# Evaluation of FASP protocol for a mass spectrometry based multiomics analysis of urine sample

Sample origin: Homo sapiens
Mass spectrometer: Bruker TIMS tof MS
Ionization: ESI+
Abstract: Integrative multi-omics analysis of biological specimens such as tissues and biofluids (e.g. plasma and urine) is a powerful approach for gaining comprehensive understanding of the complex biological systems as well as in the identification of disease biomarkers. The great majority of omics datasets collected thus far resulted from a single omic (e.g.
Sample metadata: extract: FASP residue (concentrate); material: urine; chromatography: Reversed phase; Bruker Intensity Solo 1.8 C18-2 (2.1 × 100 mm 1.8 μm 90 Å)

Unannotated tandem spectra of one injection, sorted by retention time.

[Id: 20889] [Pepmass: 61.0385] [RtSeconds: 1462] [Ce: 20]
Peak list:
44.013, 100;
45.506, 14

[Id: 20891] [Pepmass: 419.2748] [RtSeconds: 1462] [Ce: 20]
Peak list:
143.016, 16;
190.125, 16;
206.854, 79;
230.958, 16;
244.130, 16;
336.314, 16;
362.390, 16;
419.273, 100

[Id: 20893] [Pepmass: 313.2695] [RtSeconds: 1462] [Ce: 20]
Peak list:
41.039, 43;
56.964, 55;
57.069, 100;
124.985, 47;
151.861, 15;
170.176, 9;
209.051, 9;
212.263, 9;
243.134, 9

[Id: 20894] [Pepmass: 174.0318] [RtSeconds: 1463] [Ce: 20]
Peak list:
90.037, 100;
101.787, 100;
133.274, 100

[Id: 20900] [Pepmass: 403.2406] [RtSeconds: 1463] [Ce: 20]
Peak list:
67.055, 100;
68.962, 15;
72.937, 82;
93.072, 15;
148.883, 15;
262.957, 62;
264.013, 15;
310.784, 15;
313.951, 37;
362.115, 15;
403.243, 95

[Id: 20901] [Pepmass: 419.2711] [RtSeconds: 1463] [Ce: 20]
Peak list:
44.013, 100;
198.914, 77;
241.881, 17;
251.839, 46;
300.893, 52;
318.726, 17;
341.935, 17;
360.976, 48

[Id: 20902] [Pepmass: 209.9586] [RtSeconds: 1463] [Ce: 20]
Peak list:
45.844, 20;
58.292, 20;
68.050, 100;
72.440, 20;
120.772, 20;
137.002, 20;
177.855, 20

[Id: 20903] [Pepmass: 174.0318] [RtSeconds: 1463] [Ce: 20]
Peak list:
43.944, 21;
48.997, 21;
63.004, 100;
79.932, 21

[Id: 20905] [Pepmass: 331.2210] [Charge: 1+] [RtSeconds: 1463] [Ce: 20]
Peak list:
50.901, 7;
55.052, 39;
55.934, 27;
57.072, 17;
101.136, 7;
113.975, 29;
118.965, 7;
119.084, 37;
130.977, 100;
134.897, 9;
145.961, 26;
168.921, 33;
178.918, 48;
186.920, 23;
193.000, 26;
194.938, 38;
219.062, 7;
273.006, 26;
331.223, 23

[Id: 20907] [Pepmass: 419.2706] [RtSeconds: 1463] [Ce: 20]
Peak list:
47.960, 9;
129.960, 9;
250.005, 9;
283.257, 38;
284.265, 33;
335.231, 35;
359.217, 27;
361.296, 9;
380.375, 9;
419.272, 100

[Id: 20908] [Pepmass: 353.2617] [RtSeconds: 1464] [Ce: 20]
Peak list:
45.033, 100;
46.978, 35;
262.070, 100;
306.037, 29

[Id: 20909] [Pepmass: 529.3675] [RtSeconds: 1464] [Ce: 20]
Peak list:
45.032, 100;
74.901, 12;
85.100, 77;
120.148, 16;
120.962, 12;
211.060, 12;
330.342, 12;
391.434, 12;
393.464, 12;
403.222, 52;
419.852, 26;
438.954, 42;
468.938, 62;
471.360, 33;
483.435, 12

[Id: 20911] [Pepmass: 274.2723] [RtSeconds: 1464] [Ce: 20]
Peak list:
43.017, 61;
53.939, 70;
54.947, 28;
55.933, 100;
57.071, 88;
85.099, 63;
172.880, 13;
194.993, 64;
210.788, 13;
219.100, 60;
247.887, 13;
265.998, 13

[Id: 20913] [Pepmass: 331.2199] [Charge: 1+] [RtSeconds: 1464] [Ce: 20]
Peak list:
43.054, 36;
57.993, 9;
132.899, 43;
146.039, 9;
148.986, 51;
151.916, 50;
160.908, 27;
168.921, 37;
181.097, 44;
193.967, 35;
235.958, 35;
243.955, 9;
254.951, 22;
259.961, 14;
260.942, 42;
270.960, 40;
331.220, 100

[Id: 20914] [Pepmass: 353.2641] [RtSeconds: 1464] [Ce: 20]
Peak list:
45.033, 100;
57.071, 96;
89.060, 35;
119.084, 34;
121.066, 18;
158.059, 20;
158.889, 25;
244.882, 25;
263.864, 23;
277.213, 22;
292.965, 24;
294.862, 20;
331.810, 6

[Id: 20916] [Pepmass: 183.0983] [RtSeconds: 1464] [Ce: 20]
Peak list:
46.037, 97;
53.976, 23;
70.064, 100;
103.998, 23;
127.129, 23;
179.906, 23

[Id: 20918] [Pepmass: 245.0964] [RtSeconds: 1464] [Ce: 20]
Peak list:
57.069, 100;
214.246, 21;
232.906, 21

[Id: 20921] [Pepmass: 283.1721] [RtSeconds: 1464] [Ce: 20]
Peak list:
42.042, 24;
43.053, 26;
45.033, 100;
55.054, 30;
57.070, 44;
58.156, 4;
58.942, 17;
83.086, 18;
95.953, 4;
111.123, 17;
122.589, 4;
131.052, 4;
153.015, 21;
157.547, 4;
159.844, 4;
200.598, 4;
247.240, 5;
281.480, 4

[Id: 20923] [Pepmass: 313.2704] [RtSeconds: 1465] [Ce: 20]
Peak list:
44.981, 10;
45.033, 100;
57.069, 16;
114.967, 49;
133.084, 52;
159.967, 25;
160.908, 47;
235.943, 35;
296.159, 10;
299.800, 10

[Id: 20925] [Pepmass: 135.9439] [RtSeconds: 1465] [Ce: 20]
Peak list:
55.933, 100;
81.280, 82;
84.087, 82;
88.809, 82;
108.823, 82;
126.165, 82

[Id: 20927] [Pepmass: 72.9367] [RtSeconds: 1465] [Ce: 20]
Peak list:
53.638, 20;
72.937, 100

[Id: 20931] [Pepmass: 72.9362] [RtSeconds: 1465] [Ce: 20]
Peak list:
41.957, 62;
55.934, 91;
72.936, 100

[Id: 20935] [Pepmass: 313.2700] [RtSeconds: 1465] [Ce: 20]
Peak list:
45.033, 82;
57.069, 93;
73.025, 82;
74.928, 100;
90.107, 16;
94.885, 16;
172.137, 16;
213.968, 46;
216.756, 16;
223.848, 16;
246.913, 16

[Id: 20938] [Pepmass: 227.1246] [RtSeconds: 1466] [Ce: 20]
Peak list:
55.059, 100;
130.999, 20

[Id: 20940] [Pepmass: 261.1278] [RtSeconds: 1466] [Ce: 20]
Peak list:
40.936, 11;
52.926, 11;
88.020, 72;
97.966, 90;
97.977, 16;
137.123, 11;
140.946, 46;
158.971, 46;
159.967, 46;
224.281, 11;
261.127, 100

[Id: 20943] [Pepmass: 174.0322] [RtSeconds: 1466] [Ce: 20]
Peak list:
52.390, 100;
140.024, 100

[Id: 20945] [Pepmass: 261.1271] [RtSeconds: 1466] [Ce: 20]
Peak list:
47.003, 7;
64.081, 7;
72.936, 38;
104.952, 7;
131.084, 33;
135.948, 32;
161.010, 29;
165.161, 40;
261.129, 100

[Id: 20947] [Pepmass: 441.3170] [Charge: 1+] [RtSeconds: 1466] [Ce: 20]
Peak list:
43.055, 34;
45.032, 100;
73.027, 58;
203.845, 35;
291.229, 59;
303.874, 57;
316.732, 12;
323.981, 34;
337.879, 13;
408.749, 8

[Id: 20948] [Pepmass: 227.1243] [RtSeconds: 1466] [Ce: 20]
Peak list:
48.997, 17;
56.964, 94;
78.040, 100;
135.948, 17;
174.002, 17;
202.074, 58

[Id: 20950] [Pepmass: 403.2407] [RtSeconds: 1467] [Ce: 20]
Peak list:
115.872, 14;
143.040, 91;
145.965, 67;
156.922, 14;
206.084, 14;
210.961, 52;
329.029, 42;
375.754, 14;
403.237, 100

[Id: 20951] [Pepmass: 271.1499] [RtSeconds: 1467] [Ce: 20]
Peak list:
44.049, 55;
47.912, 8;
104.049, 8;
214.122, 8;
254.247, 100

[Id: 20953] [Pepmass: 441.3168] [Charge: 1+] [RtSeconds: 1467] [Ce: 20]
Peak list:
41.039, 89;
45.033, 100;
71.084, 82;
191.151, 47;
315.175, 44;
338.323, 10;
382.229, 44;
421.313, 10

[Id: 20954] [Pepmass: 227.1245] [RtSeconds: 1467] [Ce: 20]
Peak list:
45.033, 74;
54.984, 54;
91.053, 100;
93.069, 78;
132.968, 26;
164.967, 13;
176.892, 13

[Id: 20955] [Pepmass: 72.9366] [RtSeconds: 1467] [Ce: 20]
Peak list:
55.933, 100

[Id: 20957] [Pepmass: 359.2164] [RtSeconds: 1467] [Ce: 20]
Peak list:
45.032, 100;
63.890, 13;
195.186, 13;
247.847, 13;
359.218, 56

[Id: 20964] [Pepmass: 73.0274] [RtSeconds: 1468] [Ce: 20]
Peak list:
45.303, 43;
55.932, 100

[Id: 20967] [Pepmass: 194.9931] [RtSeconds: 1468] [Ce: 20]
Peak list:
45.034, 100;
52.699, 6;
67.952, 7;
103.144, 6;
161.034, 39;
172.240, 6

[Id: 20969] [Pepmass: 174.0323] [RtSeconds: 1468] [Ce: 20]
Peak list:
40.935, 30;
50.228, 30;
70.956, 73;
130.980, 100;
160.671, 30

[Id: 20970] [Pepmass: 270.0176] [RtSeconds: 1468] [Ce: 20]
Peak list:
45.033, 100;
132.905, 31;
208.883, 12;
247.842, 12;
254.239, 61

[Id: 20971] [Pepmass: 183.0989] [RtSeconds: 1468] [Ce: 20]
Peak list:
47.426, 100;
71.406, 100;
72.869, 100;
165.282, 100

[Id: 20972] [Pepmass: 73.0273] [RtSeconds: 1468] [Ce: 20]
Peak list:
51.387, 19;
55.934, 100;
56.933, 28;
61.264, 19;
67.260, 19

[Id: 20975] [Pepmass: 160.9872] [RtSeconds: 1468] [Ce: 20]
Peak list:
43.054, 100;
57.001, 38;
62.892, 38;
111.904, 38

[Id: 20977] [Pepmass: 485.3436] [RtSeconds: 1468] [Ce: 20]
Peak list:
45.033, 86;
117.067, 18;
140.832, 18;
147.079, 74;
163.146, 94;
169.831, 18;
242.140, 18;
272.156, 30;
289.719, 18;
331.884, 60;
340.779, 44;
365.917, 100;
368.161, 80;
407.320, 18;
482.771, 18;
485.345, 50

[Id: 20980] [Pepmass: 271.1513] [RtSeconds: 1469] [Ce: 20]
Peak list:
43.017, 69;
55.018, 26;
55.933, 78;
57.069, 100;
58.065, 33;
69.069, 78;
138.962, 51;
149.132, 79;
150.936, 60;
210.947, 29;
254.245, 43

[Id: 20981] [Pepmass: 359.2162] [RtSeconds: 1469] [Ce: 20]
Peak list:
53.939, 50;
60.901, 18;
105.875, 18;
197.944, 100;
206.121, 18;
238.995, 48;
243.961, 78;
251.977, 18;
296.159, 18;
299.185, 86;
332.245, 18;
337.399, 18;
359.220, 78

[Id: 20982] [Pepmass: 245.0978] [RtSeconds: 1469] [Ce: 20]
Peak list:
41.038, 100;
50.738, 15;
51.709, 15;
51.890, 15;
52.328, 15;
55.659, 15;
57.069, 98;
60.476, 15;
61.040, 71;
71.079, 15;
71.775, 22;
72.395, 15;
84.958, 32;
108.590, 15;
110.624, 15;
131.816, 15;
133.147, 15;
133.656, 15;
164.058, 15

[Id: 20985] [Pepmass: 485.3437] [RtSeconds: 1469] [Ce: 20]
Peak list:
45.034, 100;
46.027, 10;
121.064, 35;
133.080, 20;
163.109, 34;
177.114, 40;
341.926, 24;
359.202, 51;
360.884, 36;
368.173, 34;
387.817, 39;
485.341, 24

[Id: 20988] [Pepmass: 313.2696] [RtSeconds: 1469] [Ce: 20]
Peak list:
57.070, 100;
132.903, 88;
152.916, 82;
167.936, 55;
178.799, 18

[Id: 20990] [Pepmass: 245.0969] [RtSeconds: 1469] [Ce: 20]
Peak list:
41.038, 18;
43.053, 100;
105.181, 18;
154.942, 18;
165.959, 61;
190.415, 18;
204.346, 18

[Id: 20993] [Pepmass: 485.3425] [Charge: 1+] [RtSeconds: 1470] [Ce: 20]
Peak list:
41.039, 77;
43.055, 57;
65.947, 12;
71.034, 12;
129.093, 12;
165.107, 20;
192.999, 36;
209.116, 54;
216.960, 12;
217.948, 46;
272.152, 55;
286.214, 12;
287.716, 12;
291.230, 15;
294.697, 14;
319.068, 12;
359.201, 100;
360.213, 46;
374.852, 42;
407.883, 91;
427.306, 47

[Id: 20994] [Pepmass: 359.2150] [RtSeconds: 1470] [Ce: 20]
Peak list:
44.032, 16;
65.957, 16;
83.951, 16;
152.982, 28;
178.919, 64;
187.830, 16;
209.024, 79;
214.099, 16;
228.953, 50;
279.947, 78;
288.932, 45;
323.915, 40;
346.993, 16;
359.217, 100

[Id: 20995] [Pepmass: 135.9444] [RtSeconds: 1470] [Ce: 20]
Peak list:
63.089, 100;
79.451, 100;
103.112, 100;
108.823, 100;
110.584, 100

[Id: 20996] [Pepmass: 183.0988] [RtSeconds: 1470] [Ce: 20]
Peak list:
45.034, 100;
54.272, 11;
69.091, 12;
72.737, 11;
95.379, 11;
144.085, 11

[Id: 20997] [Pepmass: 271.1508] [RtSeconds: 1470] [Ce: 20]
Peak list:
43.054, 72;
55.934, 100;
120.956, 47;
132.903, 33;
150.936, 83;
212.140, 33;
242.247, 39;
255.130, 25

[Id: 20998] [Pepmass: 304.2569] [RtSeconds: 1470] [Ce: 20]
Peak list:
43.017, 56;
52.940, 30;
57.033, 48;
61.039, 100;
84.960, 55;
102.965, 10;
114.983, 29;
184.950, 45;
192.913, 39;
211.019, 9;
242.958, 48;
253.151, 9

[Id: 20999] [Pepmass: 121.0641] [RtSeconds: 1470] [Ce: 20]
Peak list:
86.596, 100;
116.849, 100

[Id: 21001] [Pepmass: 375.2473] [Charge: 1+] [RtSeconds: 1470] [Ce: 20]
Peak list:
61.992, 4;
109.885, 4;
165.119, 4;
242.037, 17;
244.022, 4;
255.070, 7;
287.940, 4;
347.010, 4;
372.307, 4;
375.247, 100

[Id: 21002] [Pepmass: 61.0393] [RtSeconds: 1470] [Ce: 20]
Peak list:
43.983, 100

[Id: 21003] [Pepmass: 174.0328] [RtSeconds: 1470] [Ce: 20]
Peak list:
101.906, 21;
115.981, 21;
116.089, 21;
119.900, 21;
130.062, 100

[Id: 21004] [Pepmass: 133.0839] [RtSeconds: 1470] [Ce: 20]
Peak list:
42.043, 100;
44.990, 55;
45.033, 88;
51.439, 15;
103.361, 15;
123.377, 15;
123.564, 15
